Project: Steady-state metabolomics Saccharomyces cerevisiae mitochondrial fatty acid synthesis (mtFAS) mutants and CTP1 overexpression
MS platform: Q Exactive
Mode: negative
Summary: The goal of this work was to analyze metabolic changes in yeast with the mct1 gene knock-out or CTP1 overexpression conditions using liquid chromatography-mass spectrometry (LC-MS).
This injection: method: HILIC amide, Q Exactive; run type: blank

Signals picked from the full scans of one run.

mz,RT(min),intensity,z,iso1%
95.917,1.06,3.3e7,-,-
115.921,1.07,4.2e7,-,-
139.008,1.07,2.3e7,1,4
99.926,1.07,7.4e6,-,-
79.940,1.07,5.0e6,-,-
116.921,1.07,4.8e6,-,-
79.957,1.07,4.0e6,-,-
135.971,1.07,3.7e6,-,-
106.042,1.08,9.6e7,1,5
116.929,1.08,3.0e7,-,-
107.037,1.08,1.5e7,-,-
100.934,1.08,1.3e7,-,-
116.935,1.08,8.3e6,1,2
83.025,1.08,8.2e6,-,-
145.052,1.08,7.2e6,1,8
130.041,1.08,6.5e6,-,-
93.010,1.08,4.7e6,-,-
118.042,1.08,4.4e6,-,-
130.932,1.08,9.4e6,-,-
93.021,1.08,6.5e6,-,-
94.005,1.08,6.4e6,-,-
154.943,1.08,6.2e6,-,-
194.974,1.08,5.5e6,1,8
181.930,1.08,4.1e6,-,-
132.930,1.08,3.8e6,-,-
158.976,1.09,6.1e6,1,4
131.037,1.12,2.5e7,-,-
90.010,1.12,1.5e7,1,4
107.037,1.12,1.5e7,1,4
93.010,1.12,3.8e6,-,-
83.025,1.16,4.0e6,-,-
179.989,1.19,1.0e7,-,-
114.937,1.23,4.9e6,-,-
94.005,1.24,5.6e6,-,-
94.005,1.27,5.1e6,-,-
114.937,1.27,5.0e6,-,-
118.005,1.27,3.6e6,-,-
114.937,1.29,6.1e6,1,3
95.917,1.29,6.1e6,-,-
131.037,1.32,5.0e7,1,6
107.037,1.32,4.4e7,1,4
153.993,1.32,3.3e7,1,4
90.010,1.32,1.7e7,1,4
145.052,1.32,1.1e7,1,8
172.063,1.32,8.2e6,1,8
94.005,1.32,8.0e6,-,-
157.052,1.32,7.1e6,1,8
134.036,1.32,7.0e6,1,6
159.031,1.32,6.9e6,1,7
118.005,1.32,6.8e6,-,-
93.010,1.32,5.2e6,-,-
158.047,1.32,4.4e6,1,7
132.021,1.32,4.0e6,-,-
117.021,1.32,3.5e6,-,-
106.041,1.35,9.2e7,-,-
114.937,1.35,5.5e6,-,-
114.937,1.38,5.1e6,-,-
174.983,1.39,1.1e7,-,-
114.937,1.43,4.8e6,-,-
159.031,1.50,4.1e6,1,7
106.041,1.51,1.1e8,-,-
114.937,1.53,4.3e6,-,-
180.990,1.53,3.9e6,-,-
83.025,1.54,9.0e6,-,-
131.037,1.55,4.0e7,1,6
107.037,1.55,3.8e7,1,4
159.031,1.55,7.0e6,1,7
134.036,1.55,6.0e6,1,6
94.005,1.55,4.6e6,-,-
118.005,1.55,3.5e6,-,-
130.041,1.59,6.7e6,-,-
159.031,1.59,5.1e6,-,-
118.041,1.59,5.0e6,-,-
120.057,1.59,4.7e6,1,8
121.052,1.59,4.5e6,1,7
107.045,1.61,5.8e6,-,-
248.973,1.63,5.9e6,-,-
132.057,1.69,3.6e6,-,-
130.993,1.73,8.4e6,1,3
150.999,1.73,6.3e6,1,3
139.007,1.75,4.6e6,1,3
194.974,1.83,4.8e6,-,-
146.966,1.87,1.3e7,-,-
129.976,1.88,3.6e6,-,-
144.992,1.93,4.2e6,1,4
207.139,1.99,4.3e6,1,15
106.041,2.04,2.4e7,-,-
112.986,2.49,1.2e7,-,-
221.801,2.54,4.2e6,-,-
223.798,2.55,5.7e6,1,2
123.902,2.57,4.1e6,-,-
134.865,2.57,3.7e6,-,-
132.868,2.57,6.9e6,-,-
410.205,2.66,6.4e6,-,-
106.041,2.95,7.4e6,-,-
106.041,3.06,1.9e7,1,5
194.974,3.45,3.7e6,1,8
106.041,3.54,4.1e7,-,-
106.041,3.59,4.7e7,1,5
112.986,3.81,1.5e7,1,3
248.960,3.81,5.4e6,-,-
116.929,4.12,2.2e7,1,1
83.025,4.16,4.9e6,-,-
83.025,4.24,4.4e6,-,-
83.025,4.31,5.2e6,-,-
130.041,4.33,4.1e6,-,-
83.025,4.35,5.6e6,-,-
107.045,4.42,3.6e6,-,-
130.041,4.48,4.3e6,-,-
83.025,4.50,6.3e6,-,-
120.057,4.50,4.3e6,-,-
115.921,4.53,6.0e6,-,-
83.025,4.60,5.5e6,-,-
106.041,4.61,9.6e7,-,-
130.041,4.62,5.3e6,-,-
172.063,4.62,5.7e6,1,9
121.052,4.62,4.8e6,-,-
83.025,4.63,6.6e6,-,-
83.025,4.72,6.8e6,-,-
83.025,4.78,6.7e6,1,4
106.041,4.79,1.1e8,-,-
131.037,4.79,1.6e7,1,7
145.052,4.79,8.5e6,-,-
120.057,4.81,4.8e6,1,8
153.993,4.84,2.9e7,1,5
174.983,4.84,9.4e6,-,-
179.989,4.84,8.9e6,-,-
107.037,4.85,1.5e7,-,-
90.010,4.90,6.6e6,1,5
130.041,4.90,6.3e6,-,-
107.045,4.90,5.4e6,-,-
157.052,4.90,5.1e6,-,-
121.052,4.90,4.6e6,1,5
118.041,4.90,4.6e6,-,-
132.057,4.90,3.5e6,-,-
139.007,4.92,5.2e6,1,5
142.993,4.92,3.9e6,-,-
130.993,4.94,5.4e6,1,4
146.966,4.99,8.0e6,-,-
144.992,5.06,5.0e6,1,3
410.205,5.07,4.1e6,-,-
106.041,5.10,1.6e7,1,6
248.961,5.11,6.5e6,1,5
316.948,5.12,4.1e6,1,7
112.986,5.13,1.8e7,-,-
106.041,5.31,1.3e7,1,5
194.974,5.38,6.4e6,-,-
95.917,5.39,7.7e6,-,-
106.041,5.39,3.7e8,1,5
107.037,5.39,3.3e7,-,-
145.052,5.39,2.3e7,1,7
131.037,5.39,2.2e7,1,6
83.025,5.39,1.8e7,1,3
130.041,5.39,1.8e7,1,7
121.052,5.39,1.6e7,1,6
118.041,5.39,1.5e7,1,7
120.057,5.39,1.4e7,1,6
157.052,5.39,1.3e7,1,8
132.057,5.39,1.2e7,1,7
90.010,5.39,8.9e6,-,-
159.068,5.39,8.4e6,1,14
133.052,5.39,7.1e6,1,7
134.036,5.39,6.7e6,-,-
92.026,5.39,6.2e6,-,-
116.026,5.39,5.3e6,-,-
122.036,5.39,5.0e6,1,6
91.030,5.39,4.8e6,-,-
148.052,5.39,4.5e6,1,8
144.057,5.39,4.4e6,-,-
136.052,5.39,3.9e6,-,-
135.945,5.39,3.9e6,-,-
89.015,5.39,3.8e6,-,-
146.036,5.39,3.7e6,-,-
93.010,5.39,3.5e6,-,-
110.036,5.40,1.1e7,1,4
109.041,5.40,9.8e6,1,7
171.068,5.40,9.2e6,1,8
172.063,5.40,8.9e6,-,-
186.079,5.40,7.9e6,1,11
147.068,5.40,7.5e6,1,8
213.090,5.40,7.0e6,1,12
163.063,5.40,6.6e6,1,7
198.079,5.40,5.7e6,1,11
225.090,5.40,4.6e6,1,11
184.063,5.40,4.2e6,1,7
150.068,5.40,4.1e6,-,-
237.089,5.40,4.0e6,1,14
124.052,5.40,3.8e6,-,-
210.079,5.40,3.7e6,1,11
173.083,5.40,3.7e6,-,-
191.058,5.40,3.5e6,1,11
83.025,5.41,7.4e6,-,-
275.011,5.41,6.1e6,1,11
112.986,5.49,1.6e7,-,-
248.960,5.53,5.6e6,-,-
410.205,5.61,3.9e6,1,25
316.948,5.67,3.5e6,-,-
106.041,5.83,7.4e7,-,-
83.025,5.86,7.2e6,-,-
106.041,5.88,3.0e8,-,-
